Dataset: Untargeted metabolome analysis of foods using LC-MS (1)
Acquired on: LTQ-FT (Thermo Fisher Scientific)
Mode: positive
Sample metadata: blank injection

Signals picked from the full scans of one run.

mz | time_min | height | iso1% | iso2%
613.791 | 63.37 | 4.7e3 | - | -
355.229 | 63.37 | 2.6e3 | - | -
690.501 | 63.40 | 6.5e3 | - | -
394.578 | 63.40 | 4.1e3 | - | -
424.929 | 63.40 | 3.5e3 | - | -
357.245 | 63.40 | 3.4e3 | - | -
552.406 | 63.43 | 4.0e3 | - | -
364.269 | 63.49 | 2.7e3 | - | -
426.288 | 63.49 | 2.7e3 | - | -
396.259 | 63.49 | 2.6e3 | - | -
613.775 | 63.52 | 6.2e3 | - | -
394.574 | 63.52 | 3.0e3 | - | -
552.401 | 63.55 | 4.8e3 | - | -
789.133 | 63.55 | 4.8e3 | - | -
1380.929 | 63.55 | 4.0e3 | - | -
460.338 | 63.55 | 3.0e3 | - | -
1104.762 | 63.55 | 2.7e3 | - | -
920.644 | 63.55 | 2.7e3 | - | -
613.751 | 63.61 | 5.1e3 | - | -
690.468 | 63.61 | 4.7e3 | - | -
552.378 | 63.61 | 3.5e3 | - | -
364.269 | 63.61 | 3.3e3 | - | -
394.563 | 63.61 | 3.2e3 | - | -
392.287 | 63.64 | 3.4e3 | - | -
460.328 | 63.64 | 2.6e3 | - | -
396.259 | 63.67 | 3.6e3 | - | -
789.108 | 63.70 | 3.9e3 | - | -
394.557 | 63.70 | 2.7e3 | - | -
789.120 | 63.73 | 4.4e3 | - | -
357.245 | 63.73 | 3.4e3 | - | -
613.765 | 63.80 | 5.8e3 | - | -
424.918 | 63.80 | 3.2e3 | - | -
341.250 | 63.80 | 2.6e3 | - | -
690.504 | 63.89 | 6.4e3 | - | -
424.932 | 63.89 | 3.7e3 | - | -
460.340 | 63.89 | 2.9e3 | - | -
613.795 | 63.92 | 5.7e3 | - | -
392.287 | 63.92 | 3.6e3 | - | -
355.229 | 63.95 | 3.1e3 | - | -
360.238 | 63.95 | 3.0e3 | - | -
440.267 | 63.98 | 4.3e3 | - | -
343.266 | 63.98 | 3.3e3 | - | -
613.809 | 64.01 | 2.9e3 | - | -
396.259 | 64.01 | 2.9e3 | - | -
325.201 | 64.01 | 2.8e3 | - | -
613.796 | 64.05 | 6.3e3 | - | -
789.159 | 64.05 | 5.0e3 | - | -
552.418 | 64.05 | 4.2e3 | - | -
1380.983 | 64.05 | 3.6e3 | - | -
424.937 | 64.05 | 3.1e3 | - | -
394.583 | 64.05 | 3.1e3 | - | -
373.240 | 64.05 | 2.7e3 | - | -
357.245 | 64.08 | 3.5e3 | - | -
392.264 | 64.08 | 2.8e3 | - | -
341.250 | 64.14 | 2.7e3 | - | -
394.566 | 64.20 | 3.5e3 | - | -
424.915 | 64.20 | 3.3e3 | - | -
460.325 | 64.20 | 2.6e3 | - | -
613.761 | 64.23 | 6.2e3 | - | -
552.388 | 64.23 | 4.3e3 | - | -
789.109 | 64.26 | 4.3e3 | - | -
343.266 | 64.29 | 3.2e3 | - | -
422.256 | 64.29 | 2.7e3 | - | -
552.399 | 64.32 | 4.1e3 | - | -
396.259 | 64.32 | 3.1e3 | - | -
360.238 | 64.32 | 2.9e3 | - | -
394.577 | 64.38 | 3.5e3 | - | -
408.277 | 64.38 | 2.7e3 | - | -
360.238 | 64.44 | 3.4e3 | - | -
392.287 | 64.44 | 3.3e3 | - | -
394.572 | 64.47 | 3.4e3 | - | -
249.206 | 64.47 | 3.4e3 | - | -
378.248 | 64.50 | 5.9e3 | - | -
552.392 | 64.50 | 3.8e3 | - | -
396.259 | 64.50 | 3.0e3 | - | -
789.134 | 64.53 | 4.9e3 | - | -
552.404 | 64.53 | 4.5e3 | - | -
920.650 | 64.53 | 2.7e3 | - | -
613.767 | 64.59 | 5.5e3 | - | -
789.165 | 64.63 | 4.7e3 | - | -
613.793 | 64.66 | 5.9e3 | - | -
552.415 | 64.66 | 3.6e3 | - | -
613.802 | 64.66 | 3.0e3 | - | -
424.940 | 64.66 | 2.8e3 | - | -
690.513 | 64.69 | 6.4e3 | - | -
789.155 | 64.69 | 4.8e3 | - | -
424.935 | 64.69 | 2.6e3 | - | -
364.269 | 64.72 | 2.9e3 | - | -
341.250 | 64.78 | 3.4e3 | - | -
357.245 | 64.81 | 3.7e3 | - | -
343.266 | 64.81 | 3.5e3 | - | -
394.572 | 64.84 | 3.5e3 | - | -
392.264 | 64.84 | 2.6e3 | - | -
789.107 | 64.88 | 5.3e3 | - | -
552.381 | 64.88 | 4.9e3 | - | -
424.911 | 64.88 | 3.8e3 | - | -
394.562 | 64.88 | 3.7e3 | - | -
392.287 | 64.91 | 2.6e3 | - | -
373.240 | 64.94 | 3.0e3 | - | -
502.183 | 64.94 | 2.6e3 | - | -
341.250 | 65.00 | 2.8e3 | - | -
613.742 | 65.03 | 3.3e3 | - | -
552.391 | 65.06 | 4.2e3 | - | -
424.922 | 65.09 | 4.0e3 | - | -
1380.933 | 65.09 | 3.6e3 | - | -
460.330 | 65.09 | 2.8e3 | - | -
360.238 | 65.09 | 2.7e3 | - | -
343.266 | 65.12 | 3.3e3 | - | -
613.788 | 65.15 | 6.2e3 | - | -
322.186 | 65.15 | 3.1e3 | - | -
424.933 | 65.15 | 2.8e3 | - | -
392.264 | 65.15 | 2.7e3 | - | -
552.412 | 65.18 | 3.5e3 | - | -
426.288 | 65.18 | 3.1e3 | - | -
408.277 | 65.18 | 2.7e3 | - | -
373.240 | 65.18 | 2.7e3 | 38 | -
392.287 | 65.21 | 3.3e3 | - | -
325.201 | 65.21 | 2.7e3 | - | -
364.269 | 65.24 | 3.5e3 | - | -
460.335 | 65.24 | 3.0e3 | - | -
394.571 | 65.28 | 3.5e3 | - | -
355.230 | 65.28 | 2.9e3 | - | -
502.179 | 65.28 | 2.6e3 | - | -
343.266 | 65.37 | 3.7e3 | - | -
360.238 | 65.37 | 3.3e3 | 27 | -
357.245 | 65.37 | 3.1e3 | - | -
359.261 | 65.37 | 3.1e3 | - | -
341.250 | 65.40 | 3.5e3 | - | -
613.788 | 65.43 | 6.2e3 | - | -
394.580 | 65.43 | 2.9e3 | - | -
373.240 | 65.49 | 2.8e3 | 32 | -
552.398 | 65.53 | 4.4e3 | - | -
613.733 | 65.56 | 5.3e3 | - | -
613.752 | 65.59 | 5.4e3 | - | -
789.104 | 65.59 | 4.5e3 | - | -
440.267 | 65.59 | 3.5e3 | - | -
343.266 | 65.62 | 3.2e3 | - | -
552.380 | 65.65 | 5.4e3 | - | -
424.912 | 65.65 | 4.1e3 | - | -
394.562 | 65.65 | 4.1e3 | - | -
408.277 | 65.65 | 3.5e3 | - | -
392.264 | 65.65 | 3.1e3 | - | -
460.320 | 65.65 | 3.1e3 | - | -
502.166 | 65.65 | 2.9e3 | - | -
1104.732 | 65.65 | 2.7e3 | - | -
920.618 | 65.65 | 2.6e3 | - | -
396.259 | 65.68 | 2.8e3 | - | -
322.186 | 65.71 | 4.6e3 | - | -
364.269 | 65.71 | 3.3e3 | - | -
373.240 | 65.71 | 2.7e3 | - | -
552.393 | 65.74 | 5.2e3 | - | -
394.569 | 65.74 | 4.2e3 | - | -
920.642 | 65.74 | 3.2e3 | - | -
516.971 | 65.77 | 5.7e3 | - | -
424.922 | 65.77 | 4.3e3 | - | -
357.245 | 65.77 | 4.1e3 | - | -
460.330 | 65.77 | 3.3e3 | - | -
1104.761 | 65.77 | 2.9e3 | - | -
249.206 | 65.80 | 3.2e3 | - | -
392.287 | 65.83 | 3.1e3 | - | -
789.148 | 65.86 | 4.5e3 | - | -
552.404 | 65.86 | 3.8e3 | - | -
424.926 | 65.90 | 3.7e3 | - | -
394.576 | 65.90 | 3.1e3 | - | -
359.261 | 65.90 | 2.8e3 | - | -
311.221 | 65.90 | 2.6e3 | - | -
613.785 | 65.93 | 5.7e3 | - | -
440.267 | 65.93 | 3.6e3 | - | -
1380.966 | 65.93 | 3.3e3 | - | -
304.284 | 65.99 | 3.5e3 | - | -
613.793 | 66.02 | 6.2e3 | - | -
364.269 | 66.05 | 3.7e3 | 24 | -
392.287 | 66.05 | 3.0e3 | - | -
198.185 | 66.05 | 2.8e3 | - | -
426.288 | 66.09 | 3.4e3 | 33 | -
357.245 | 66.12 | 3.6e3 | - | -
440.267 | 66.12 | 2.8e3 | - | -
613.764 | 66.15 | 6.2e3 | - | -
460.327 | 66.15 | 2.8e3 | - | -
341.250 | 66.18 | 3.8e3 | - | -
394.583 | 66.18 | 3.4e3 | - | -
424.941 | 66.22 | 3.3e3 | - | -
392.287 | 66.22 | 2.8e3 | - | -
789.165 | 66.25 | 4.9e3 | - | -
613.810 | 66.25 | 2.8e3 | - | -
346.258 | 66.25 | 2.7e3 | - | -
408.277 | 66.28 | 4.5e3 | - | -
343.266 | 66.31 | 4.1e3 | - | -
364.269 | 66.31 | 3.1e3 | - | -
394.587 | 66.31 | 2.9e3 | - | -
392.287 | 66.34 | 3.4e3 | - | -
552.396 | 66.41 | 4.6e3 | - | -
346.258 | 66.41 | 2.6e3 | - | -
394.574 | 66.44 | 3.4e3 | - | -
378.248 | 66.47 | 6.2e3 | - | -
440.267 | 66.50 | 3.8e3 | - | -
613.751 | 66.50 | 3.2e3 | - | -
422.256 | 66.50 | 2.8e3 | - | -
364.269 | 66.53 | 3.4e3 | - | -
424.920 | 66.53 | 3.4e3 | - | -
392.287 | 66.53 | 3.3e3 | - | -
789.129 | 66.57 | 5.2e3 | - | -
394.569 | 66.57 | 3.5e3 | - | -
920.641 | 66.57 | 3.0e3 | - | -
390.267 | 66.57 | 3.0e3 | - | -
373.240 | 66.57 | 2.9e3 | - | -
396.259 | 66.57 | 2.9e3 | - | -
392.264 | 66.57 | 2.7e3 | - | -
502.177 | 66.57 | 2.7e3 | - | -
613.784 | 66.67 | 5.7e3 | - | -
552.406 | 66.67 | 3.6e3 | - | -
479.849 | 66.67 | 2.9e3 | - | -
424.931 | 66.67 | 2.9e3 | - | -
690.509 | 66.70 | 5.9e3 | - | -
613.794 | 66.73 | 6.4e3 | - | -
552.416 | 66.73 | 4.4e3 | - | -
394.588 | 66.73 | 3.8e3 | - | -
424.940 | 66.73 | 3.5e3 | - | -
341.250 | 66.77 | 4.2e3 | - | -
613.744 | 66.83 | 4.6e3 | - | -
392.287 | 66.83 | 3.5e3 | - | -
373.240 | 66.83 | 3.2e3 | - | -
552.371 | 66.83 | 3.2e3 | - | -
394.553 | 66.83 | 2.9e3 | - | -
552.382 | 66.86 | 3.5e3 | - | -
613.763 | 66.89 | 6.5e3 | - | -
424.915 | 66.89 | 3.6e3 | - | -
394.564 | 66.89 | 3.3e3 | - | -
359.261 | 66.92 | 3.0e3 | - | -
357.245 | 66.99 | 4.9e3 | - | -
424.919 | 67.02 | 3.9e3 | - | -
355.230 | 67.02 | 3.7e3 | - | -
552.411 | 67.06 | 3.3e3 | - | -
424.933 | 67.06 | 3.1e3 | - | -
394.582 | 67.06 | 3.1e3 | - | -
325.210 | 67.06 | 2.8e3 | - | -
690.498 | 67.12 | 6.2e3 | - | -
249.206 | 67.12 | 3.4e3 | - | -
552.401 | 67.12 | 3.3e3 | - | -
373.240 | 67.12 | 3.1e3 | - | -
346.258 | 67.12 | 2.9e3 | - | -
327.271 | 67.12 | 2.7e3 | - | -
394.576 | 67.16 | 2.8e3 | - | -
920.653 | 67.16 | 2.7e3 | - | -
690.488 | 67.19 | 6.4e3 | - | -
789.127 | 67.19 | 4.8e3 | - | -
552.396 | 67.19 | 3.8e3 | - | -
440.267 | 67.19 | 3.5e3 | - | -
424.923 | 67.19 | 3.2e3 | - | -
360.238 | 67.19 | 2.7e3 | - | -
355.230 | 67.23 | 3.8e3 | 28 | -
613.796 | 67.29 | 6.4e3 | - | -
552.417 | 67.29 | 4.5e3 | - | -
424.937 | 67.29 | 3.7e3 | - | -
364.269 | 67.29 | 3.4e3 | 23 | -
341.250 | 67.33 | 4.0e3 | - | -
346.258 | 67.33 | 2.7e3 | 33 | -
198.185 | 67.36 | 3.1e3 | - | -
690.474 | 67.39 | 5.1e3 | - | -
613.757 | 67.39 | 4.5e3 | - | -
1380.919 | 67.39 | 3.2e3 | - | -
552.383 | 67.39 | 3.2e3 | - | -
396.259 | 67.39 | 2.8e3 | - | -
920.637 | 67.39 | 2.7e3 | - | -
392.287 | 67.39 | 2.6e3 | - | -
440.267 | 67.42 | 3.7e3 | - | -
373.240 | 67.46 | 3.1e3 | - | -
613.746 | 67.53 | 6.1e3 | - | -
392.264 | 67.53 | 2.9e3 | - | -
552.403 | 67.60 | 4.1e3 | - | -
424.925 | 67.60 | 3.0e3 | - | -
920.646 | 67.60 | 2.6e3 | - | -
690.514 | 67.67 | 6.0e3 | - | -
613.793 | 67.70 | 6.0e3 | - | -
249.206 | 67.70 | 3.7e3 | - | -
552.416 | 67.70 | 3.5e3 | - | -
613.783 | 67.74 | 6.0e3 | - | -
789.145 | 67.74 | 4.7e3 | - | -
394.581 | 67.74 | 3.6e3 | - | -
424.934 | 67.74 | 3.6e3 | - | -
355.229 | 67.77 | 3.0e3 | - | -
424.928 | 67.77 | 2.6e3 | - | -
392.287 | 67.80 | 3.2e3 | - | -
552.392 | 67.84 | 4.1e3 | - | -
394.574 | 67.84 | 3.3e3 | - | -
343.266 | 67.87 | 4.6e3 | 26 | -
327.271 | 67.87 | 2.6e3 | - | -
394.564 | 67.90 | 3.4e3 | - | -
346.258 | 67.90 | 3.3e3 | - | -
424.923 | 67.97 | 3.5e3 | - | -
373.240 | 67.97 | 3.3e3 | - | -
613.762 | 68.00 | 6.1e3 | - | -
552.382 | 68.00 | 3.8e3 | - | -
424.915 | 68.00 | 3.1e3 | - | -
359.261 | 68.03 | 3.6e3 | - | -
378.248 | 68.07 | 5.7e3 | - | -
390.267 | 68.07 | 3.6e3 | - | -
346.258 | 68.07 | 2.9e3 | - | -
355.230 | 68.10 | 4.4e3 | - | -
364.269 | 68.10 | 3.8e3 | - | -
373.240 | 68.10 | 3.3e3 | - | -
424.926 | 68.13 | 2.6e3 | - | -
690.492 | 68.16 | 6.3e3 | - | -
690.514 | 68.19 | 3.8e3 | - | -
424.933 | 68.19 | 2.8e3 | - | -
690.503 | 68.23 | 6.3e3 | - | -
613.784 | 68.23 | 5.6e3 | - | -
341.250 | 68.26 | 4.1e3 | 25 | -
920.623 | 68.33 | 2.6e3 | - | -
394.563 | 68.33 | 2.6e3 | - | -
690.480 | 68.36 | 6.1e3 | - | -
789.109 | 68.36 | 4.8e3 | - | -
552.382 | 68.36 | 4.1e3 | - | -
426.288 | 68.42 | 4.7e3 | 27 | -
394.560 | 68.42 | 3.6e3 | - | -
440.267 | 68.42 | 3.4e3 | - | -
343.266 | 68.46 | 4.7e3 | - | -
392.287 | 68.46 | 2.9e3 | - | -
394.575 | 68.46 | 2.9e3 | - | -
424.928 | 68.46 | 2.9e3 | - | -
422.293 | 68.46 | 2.7e3 | - | -
359.261 | 68.49 | 3.2e3 | - | -
552.420 | 68.52 | 3.4e3 | - | -
613.793 | 68.56 | 5.5e3 | - | -
789.147 | 68.62 | 5.1e3 | - | -
424.933 | 68.62 | 3.7e3 | - | -
920.665 | 68.62 | 2.8e3 | - | -
460.345 | 68.62 | 2.7e3 | - | -
552.408 | 68.66 | 4.7e3 | - | -
394.581 | 68.66 | 3.6e3 | - | -
502.191 | 68.66 | 2.7e3 | - | -
357.245 | 68.69 | 3.6e3 | - | -
311.221 | 68.69 | 3.0e3 | - | -
920.645 | 68.72 | 2.9e3 | - | -
346.258 | 68.80 | 3.5e3 | - | -
440.267 | 68.80 | 3.4e3 | - | -
424.925 | 68.83 | 3.2e3 | - | -
789.151 | 68.90 | 4.4e3 | - | -
552.414 | 68.93 | 3.8e3 | - | -
424.937 | 68.93 | 3.2e3 | - | -
394.586 | 68.93 | 2.7e3 | - | -
327.271 | 68.93 | 2.6e3 | - | -
392.287 | 68.96 | 3.4e3 | - | -
360.238 | 68.99 | 2.8e3 | - | -
376.287 | 68.99 | 2.6e3 | - | -
552.417 | 69.03 | 4.0e3 | - | -
357.245 | 69.03 | 3.0e3 | - | -
297.242 | 69.03 | 2.8e3 | - | -
1380.982 | 69.06 | 3.2e3 | - | -
394.587 | 69.06 | 3.0e3 | - | -
343.266 | 69.10 | 4.1e3 | - | -
690.488 | 69.13 | 6.0e3 | - | -
613.770 | 69.13 | 5.7e3 | - | -
552.395 | 69.13 | 3.5e3 | - | -
390.267 | 69.13 | 3.1e3 | - | -
311.221 | 69.17 | 3.2e3 | - | -
789.126 | 69.20 | 4.2e3 | - | -
341.250 | 69.24 | 4.8e3 | - | -
373.240 | 69.24 | 3.6e3 | 37 | -
394.572 | 69.24 | 2.7e3 | - | -
357.245 | 69.27 | 3.0e3 | - | -
613.780 | 69.30 | 5.8e3 | - | -
613.796 | 69.34 | 6.1e3 | - | -
789.164 | 69.41 | 3.7e3 | - | -
440.267 | 69.41 | 3.3e3 | - | -
343.266 | 69.44 | 4.5e3 | 28 | -
373.240 | 69.48 | 4.4e3 | - | -
357.245 | 69.48 | 3.0e3 | - | -
392.287 | 69.48 | 3.0e3 | - | -
422.293 | 69.48 | 2.9e3 | - | -
394.579 | 69.48 | 2.9e3 | - | -
392.264 | 69.48 | 2.6e3 | - | -
690.511 | 69.51 | 6.4e3 | - | -
613.788 | 69.51 | 6.1e3 | - | -
502.195 | 69.51 | 2.7e3 | - | -
396.259 | 69.51 | 2.6e3 | - | -
297.242 | 69.51 | 2.6e3 | - | -
552.411 | 69.54 | 4.1e3 | - | -
1380.967 | 69.54 | 3.7e3 | - | -
327.271 | 69.54 | 2.8e3 | - | -
460.347 | 69.54 | 2.7e3 | - | -
343.266 | 69.57 | 4.3e3 | 26 | -
552.430 | 69.60 | 4.0e3 | - | -
394.597 | 69.60 | 2.9e3 | - | -
394.564 | 69.66 | 3.3e3 | - | -
613.762 | 69.70 | 5.9e3 | - | -
789.116 | 69.70 | 5.0e3 | - | -
355.230 | 69.70 | 4.7e3 | - | -
552.388 | 69.70 | 4.4e3 | - | -
424.920 | 69.73 | 3.7e3 | - | -
460.330 | 69.73 | 3.0e3 | - | -
613.771 | 69.75 | 6.4e3 | - | -
341.250 | 69.75 | 5.0e3 | 26 | -
1104.758 | 69.75 | 2.6e3 | - | -
552.398 | 69.79 | 4.2e3 | - | -
424.925 | 69.79 | 3.7e3 | - | -
357.245 | 69.82 | 3.1e3 | - | -
360.238 | 69.82 | 2.7e3 | - | -
394.574 | 69.84 | 3.3e3 | - | -
920.645 | 69.84 | 2.7e3 | - | -
